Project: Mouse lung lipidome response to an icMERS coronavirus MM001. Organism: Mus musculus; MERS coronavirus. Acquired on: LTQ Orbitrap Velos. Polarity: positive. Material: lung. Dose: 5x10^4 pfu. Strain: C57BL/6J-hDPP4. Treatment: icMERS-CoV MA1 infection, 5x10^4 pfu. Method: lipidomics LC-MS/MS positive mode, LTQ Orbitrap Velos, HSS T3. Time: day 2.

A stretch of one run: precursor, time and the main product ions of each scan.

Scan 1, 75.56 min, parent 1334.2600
313.300|5 479.584|4 484.050|4 546.789|3 550.608|3
552.715|6 553.783|3 611.771|4 615.809|4 722.810|5
723.859|11 750.993|4 819.918|5 833.010|5 887.991|4
962.321|4 1024.158|4 1038.306|4 1149.345|3 1221.640|4
1235.212|6 1274.474|10 1288.581|4 1298.487|4 1315.873|21
1316.802|43 1317.500|100 1318.151|6

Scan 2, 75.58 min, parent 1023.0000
663.760|31 664.766|95 665.745|100 719.852|4 720.916|20
721.814|25 1005.236|5

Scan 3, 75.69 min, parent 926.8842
287.261|4 315.314|2 577.631|11 579.630|4 599.692|3
601.737|4 603.658|10 604.692|4 605.688|46 625.737|14
627.653|31 629.666|10 653.691|14 891.940|7 908.329|4
909.272|14 909.943|100 910.691|5

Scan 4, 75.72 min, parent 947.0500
601.717|10 603.673|3 625.743|5 647.687|5 649.723|2
886.579|3 887.230|3 888.602|3 912.008|5 928.628|10
929.426|22 930.146|100

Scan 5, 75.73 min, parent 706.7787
184.073|81 300.326|100 328.357|2 338.378|16

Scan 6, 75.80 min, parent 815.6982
184.037|100 184.972|4 755.733|2 797.818|32 798.705|2

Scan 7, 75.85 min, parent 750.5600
184.095|5 266.242|4 361.343|13 364.381|68 365.363|10
366.354|7 385.353|4 387.388|19 390.355|63 391.353|5
451.265|5 493.505|7 523.699|5 609.766|10 611.257|4
620.537|4 626.730|6 652.735|9 663.591|14 664.832|4
690.716|17 692.010|4 692.773|7 694.929|12 714.741|6
715.985|7 732.657|100 733.792|33

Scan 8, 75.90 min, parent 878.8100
551.646|2 575.718|2 576.675|8 577.630|84 578.637|48
579.629|95 580.656|6 581.666|5 597.581|3 603.662|7
604.665|30 605.646|100 606.619|4 607.641|3 623.579|3
860.877|3 861.902|24

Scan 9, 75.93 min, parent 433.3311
92.873|2 95.086|3 98.984|100 123.116|2 149.023|24
155.959|2 157.134|2 208.952|7 210.950|11

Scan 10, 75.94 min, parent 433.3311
85.099|36 99.052|19 127.057|63 141.045|75 149.019|15
209.016|5 210.989|4 261.221|2 275.116|100 287.908|4
289.108|100 293.168|27 307.186|25 318.907|10 320.920|59
321.937|7 322.902|48 324.003|4 373.209|6 375.189|4
387.283|3 389.221|3 391.397|3 397.414|5 398.253|4
405.385|3 415.336|53 416.345|25

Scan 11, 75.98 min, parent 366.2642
101.081|5 111.122|7 123.096|8 162.205|5 198.198|9
210.199|5 235.204|6 267.009|5 279.217|5 292.273|10
293.139|9 306.299|21 307.195|11 308.092|5 309.115|45
320.291|10 321.333|10 322.112|5 323.108|5 324.301|12
330.267|5 331.387|16 332.374|7 338.409|15 340.247|15
348.306|100 349.356|77 350.355|10

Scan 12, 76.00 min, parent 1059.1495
591.551|2 671.199|3 682.717|3 787.896|2 950.187|2
998.927|3 1001.650|2 1005.642|2 1006.367|5 1023.371|2
1024.259|20 1041.222|33 1042.290|100 1043.220|2

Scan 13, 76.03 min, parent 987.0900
601.699|3 603.778|4 685.873|3 687.752|9 689.760|5
713.875|3 888.169|3 889.200|2 927.154|5 928.064|3
929.103|2 950.894|4 952.048|6 968.369|4 969.295|43
970.165|100

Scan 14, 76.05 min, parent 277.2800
132.160|40 146.163|100 259.233|3

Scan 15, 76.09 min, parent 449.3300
85.117|46 119.054|4 142.161|54 151.024|3 193.197|4
224.151|5 229.193|5 246.200|4 289.196|30 290.169|98
291.249|100 292.198|3 300.240|3 308.346|19 309.260|34
325.405|7 347.418|4 355.249|4 371.310|11 372.281|3
389.330|20 390.281|11 391.188|7 405.253|4 407.396|8
414.423|4 431.478|74 432.337|39

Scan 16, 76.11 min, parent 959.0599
575.628|2 577.700|2 601.614|3 602.841|2 603.643|7
631.706|4 657.781|7 659.715|11 661.765|4 685.799|8
687.710|2 899.071|4 899.891|3 901.069|4 915.175|2
923.040|6 924.253|9 940.287|5 941.198|36 942.120|100

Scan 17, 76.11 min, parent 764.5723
95.085|4 102.128|11 109.101|4 125.001|3 184.073|100
185.077|22 186.078|10 282.315|2 623.504|9 746.774|2

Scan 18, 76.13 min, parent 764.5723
184.138|14 378.435|3 437.514|3 465.561|5 491.551|5
493.652|5 508.495|4 521.811|3 575.609|3 576.858|3
579.425|3 588.701|3 621.092|3 623.662|100 677.141|5
688.585|4 704.784|6 706.711|11 707.776|3 708.923|3
711.356|3 721.655|3 728.905|3 729.787|9 745.945|11
746.714|48 747.732|42 756.115|4

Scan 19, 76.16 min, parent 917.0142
575.605|2 591.695|2 601.664|11 602.733|2 603.776|16
615.662|5 617.654|29 618.743|2 619.782|5 648.944|3
723.806|2 814.926|2 830.804|3 840.780|3 856.805|4
857.712|6 858.703|4 863.699|3 873.111|5 882.021|8
899.087|32 900.086|100

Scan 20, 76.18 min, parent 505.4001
123.136|4 223.217|4 237.287|5 281.193|7 283.130|3
323.271|5 333.359|4 364.427|5 379.421|5 400.387|4
406.443|4 411.241|4 417.421|6 427.218|6 429.403|3
445.391|17 447.313|16 449.524|5 460.528|4 461.706|7
462.403|5 463.551|4 469.489|9 470.320|8 487.452|100
488.315|37 489.210|6 497.180|22

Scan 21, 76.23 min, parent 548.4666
123.159|6 135.103|4 151.112|3 237.253|6 292.365|3
305.193|7 306.214|7 334.391|3 418.342|4 436.318|8
460.526|5 461.527|7 471.394|5 472.504|6 475.653|6
482.669|3 488.425|19 489.532|11 490.389|11 491.441|4
499.857|4 502.530|10 503.545|4 504.611|7 513.522|8
530.571|100 531.482|80 532.584|8

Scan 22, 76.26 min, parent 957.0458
601.552|3 603.755|4 606.695|3 607.632|4 629.760|4
631.780|2 635.773|3 654.660|2 655.868|11 657.781|10
659.764|9 675.639|2 683.719|4 859.061|8 883.108|2
895.008|3 897.024|6 897.913|3 898.924|7 921.028|4
922.073|16 922.811|2 927.674|2 939.111|39 940.028|100
941.127|6

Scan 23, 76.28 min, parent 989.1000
603.795|6 689.852|8 715.735|3 856.514|2 917.951|2
926.287|2 928.686|5 929.717|5 930.887|3 946.219|3
953.265|2 954.202|4 970.560|8 971.348|30 972.208|100
973.531|2 980.615|2

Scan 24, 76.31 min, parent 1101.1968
549.769|8 577.676|11 687.466|6 774.067|4 799.939|8
802.031|28 815.872|5 816.963|18 818.001|13 819.822|5
828.001|19 830.145|9 844.065|6 845.001|19 971.058|4
1025.331|5 1027.367|7 1040.492|5 1041.316|13 1042.073|19
1042.904|15 1043.556|5 1048.528|15 1055.467|7 1066.365|39
1083.276|87 1084.320|100 1085.326|4

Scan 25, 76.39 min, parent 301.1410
106.911|3 143.126|2 194.000|2 210.242|3 224.084|3
240.232|9 241.944|3 245.077|3 265.071|2 276.818|3
277.827|7 282.317|9 294.829|3 301.141|100

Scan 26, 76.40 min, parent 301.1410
123.147|20 139.081|20 155.116|27 165.115|17 205.986|20
207.989|17 227.206|55 241.306|100 243.297|25 255.268|37
255.948|16 257.300|24 269.289|20 273.339|30 284.352|73

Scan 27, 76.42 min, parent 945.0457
599.638|4 623.758|4 645.692|2 885.187|7 885.961|3
886.883|2 910.003|3 926.948|17 928.094|100

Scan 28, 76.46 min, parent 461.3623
99.097|30 113.108|8 141.151|60 149.059|7 155.133|47
289.107|100 303.143|70 307.222|32 321.217|25 329.197|2
387.319|2 401.239|6 402.476|3 403.353|5 405.293|5
443.376|29 444.437|9

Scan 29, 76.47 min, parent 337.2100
123.110|5 151.160|4 163.167|3 169.161|7 185.197|3
193.225|4 209.236|4 211.153|3 217.232|3 223.265|4
225.247|4 237.197|7 241.279|4 249.260|4 259.274|5
263.265|7 277.175|54 278.222|4 279.169|9 281.297|9
283.256|5 293.254|4 295.234|17 301.350|13 302.228|3
309.195|6 319.253|100 320.252|19

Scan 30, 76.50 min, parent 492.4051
116.038|44 167.994|43 175.112|100 181.803|39 245.779|39
281.310|43 407.810|44 414.375|42 463.248|41

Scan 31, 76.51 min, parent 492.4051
123.142|3 157.114|3 213.865|4 287.190|3 291.316|4
306.865|4 367.440|4 379.222|3 397.473|3 405.277|6
414.499|3 416.372|7 431.156|5 432.449|24 433.331|7
434.335|21 435.535|6 437.338|6 446.353|8 447.517|40
448.490|7 449.400|3 450.652|5 456.433|9 457.374|14
474.428|100 475.385|81 483.932|12

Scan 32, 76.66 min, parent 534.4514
109.086|88 112.069|89 115.861|96 189.996|83 387.663|100
460.813|84

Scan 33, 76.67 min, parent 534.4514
145.164|5 175.095|10 177.193|7 211.136|6 290.234|7
344.297|7 391.358|6 404.368|8 426.496|6 431.502|14
446.288|11 447.427|21 448.540|6 458.484|6 460.748|6
474.567|25 475.429|18 476.521|40 477.509|10 485.772|9
490.487|11 492.364|16 498.776|23 499.463|14 506.686|7
516.625|100 517.533|92 518.510|7

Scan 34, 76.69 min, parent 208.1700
148.112|1 166.086|1 166.123|2 190.159|1 208.170|100

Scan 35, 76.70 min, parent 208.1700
109.084|5 117.079|7 123.034|19 136.081|9 162.149|10
164.210|19 167.082|10 191.119|100

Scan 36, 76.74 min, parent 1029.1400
596.783|3 629.896|6 772.779|5 801.282|4 838.864|4
846.994|5 899.060|3 906.001|5 906.780|5 910.042|4
916.127|12 927.590|4 931.152|5 962.288|6 969.027|19
969.859|9 971.076|18 973.680|4 983.487|3 986.086|5
993.302|7 994.469|10 997.168|4 999.190|4 1011.142|59
1012.257|100 1013.296|4 1020.818|7

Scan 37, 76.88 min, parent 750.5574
184.157|9 301.988|6 361.427|22 362.298|6 364.339|100
365.337|9 387.400|29 390.363|99 479.554|6 551.582|10
560.619|6 604.457|6 609.736|23 626.657|18 652.693|26
661.703|5 663.409|15 674.633|8 687.790|5 689.901|6
690.719|25 692.641|25 707.716|9 714.644|15 715.690|8
732.099|37 732.746|84 733.768|57

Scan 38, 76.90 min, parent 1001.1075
479.422|4 551.485|4 600.666|4 601.716|4 633.320|6
647.841|6 654.296|5 683.648|4 749.050|4 801.949|5
815.061|4 873.216|6 903.328|12 913.025|12 917.512|5
939.081|5 941.294|21 942.049|8 943.011|7 943.623|5
944.913|5 957.970|6 965.136|7 966.177|9 968.615|5
980.789|6 983.092|61 984.176|100

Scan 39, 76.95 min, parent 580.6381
520.450|11 522.459|9 562.684|89 563.673|100

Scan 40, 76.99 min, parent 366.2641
123.164|9 135.160|5 151.183|11 165.141|7 182.089|5
195.167|11 208.173|19 214.191|6 223.267|5 250.274|9
264.208|6 267.141|10 279.226|6 287.320|13 288.269|6
293.848|11 306.233|5 307.237|16 309.177|72 317.173|5
320.830|18 322.397|18 324.286|6 330.700|27 338.363|15
340.159|12 348.356|100 349.347|89

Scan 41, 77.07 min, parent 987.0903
603.649|4 687.673|7 689.924|5 713.760|2 868.942|3
901.948|3 926.890|6 928.799|4 929.764|2 951.917|4
968.996|18 970.139|100 970.903|6

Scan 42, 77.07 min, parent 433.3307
95.085|2 98.984|100 109.101|2 149.023|22 208.953|9
210.950|12

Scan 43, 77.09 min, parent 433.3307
99.044|15 137.126|2 141.145|44 149.065|14 155.190|2
209.078|4 210.973|8 237.214|3 275.136|90 289.108|100
293.232|29 301.270|2 307.220|25 319.054|8 320.952|62
322.192|5 322.984|42 324.041|5 343.135|2 345.279|2
373.363|11 374.449|3 375.243|10 389.467|4 391.287|2
397.343|5 415.397|47 416.434|24

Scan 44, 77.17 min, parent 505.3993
137.124|6 149.182|7 227.081|7 239.167|7 281.207|14
343.355|8 357.325|6 381.145|10 382.309|8 409.756|9
417.424|7 418.277|7 421.307|6 429.343|31 432.366|9
435.799|6 439.666|20 445.402|52 447.472|43 459.542|8
460.519|14 461.505|18 463.733|27 469.490|40 484.462|11
486.436|9 488.461|100 497.269|57

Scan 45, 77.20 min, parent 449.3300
137.160|8 141.142|57 142.173|38 143.148|14 223.278|5
251.192|8 255.077|4 261.078|5 290.222|78 291.257|62
305.293|4 307.251|8 308.308|19 309.287|36 327.276|4
345.369|5 365.015|5 387.993|6 391.323|10 404.922|8
405.690|8 411.392|8 413.405|11 414.442|4 419.280|4
422.415|5 431.508|100 432.475|35

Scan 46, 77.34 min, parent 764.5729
95.085|3 102.128|20 109.101|3 184.073|100 185.077|24
186.078|8 222.053|2 313.274|3 351.238|2 466.861|2
623.504|18

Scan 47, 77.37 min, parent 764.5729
184.071|10 185.083|4 255.305|2 283.243|3 356.393|20
357.426|30 465.510|7 481.486|3 491.533|8 521.561|3
536.637|3 551.559|2 575.759|4 623.581|100 624.305|2
632.152|3 640.754|3 688.767|3 704.465|9 705.624|3
706.689|10 707.833|4 728.717|4 729.619|9 745.990|6
746.759|32 747.713|23 748.991|4

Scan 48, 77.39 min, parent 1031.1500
280.189|3 343.262|4 457.439|3 535.480|3 549.977|3
564.421|4 652.725|4 678.054|4 685.651|3 707.677|3
750.100|4 766.700|6 775.700|7 782.980|5 869.900|3
927.104|4 955.077|5 957.480|4 971.201|6 973.161|9
984.149|3 995.360|10 996.057|4 1001.088|5 1013.044|48
1014.171|100 1014.911|4 1021.771|8

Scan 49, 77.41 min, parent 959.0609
575.694|10 577.682|6 601.782|3 603.654|13 605.767|3
606.790|3 629.659|3 631.826|5 657.699|7 658.853|3
659.730|28 660.710|3 661.776|15 676.716|4 684.664|3
685.704|9 687.825|4 897.214|3 899.036|6 900.025|7
900.807|8 901.720|5 912.856|5 923.092|6 924.127|7
932.123|3 941.055|38 942.200|100

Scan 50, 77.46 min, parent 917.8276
559.671|8 592.847|6 595.375|6 601.637|14 602.754|17
603.731|15 604.715|29 615.724|10 617.716|12 618.684|44
620.757|12 632.610|6 633.942|10 635.706|12 648.114|6
661.593|9 832.843|9 841.909|7 857.796|12 858.919|20
859.867|21 860.879|14 882.099|14 883.075|24 899.183|22
899.867|89 900.951|100 909.353|8

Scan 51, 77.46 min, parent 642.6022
123.165|4 133.086|7 137.970|4 138.993|5 139.923|6
152.990|4 169.194|4 255.232|8 263.891|4 271.275|4
280.975|4 352.824|4 416.487|4 461.942|5 525.581|7
642.594|100
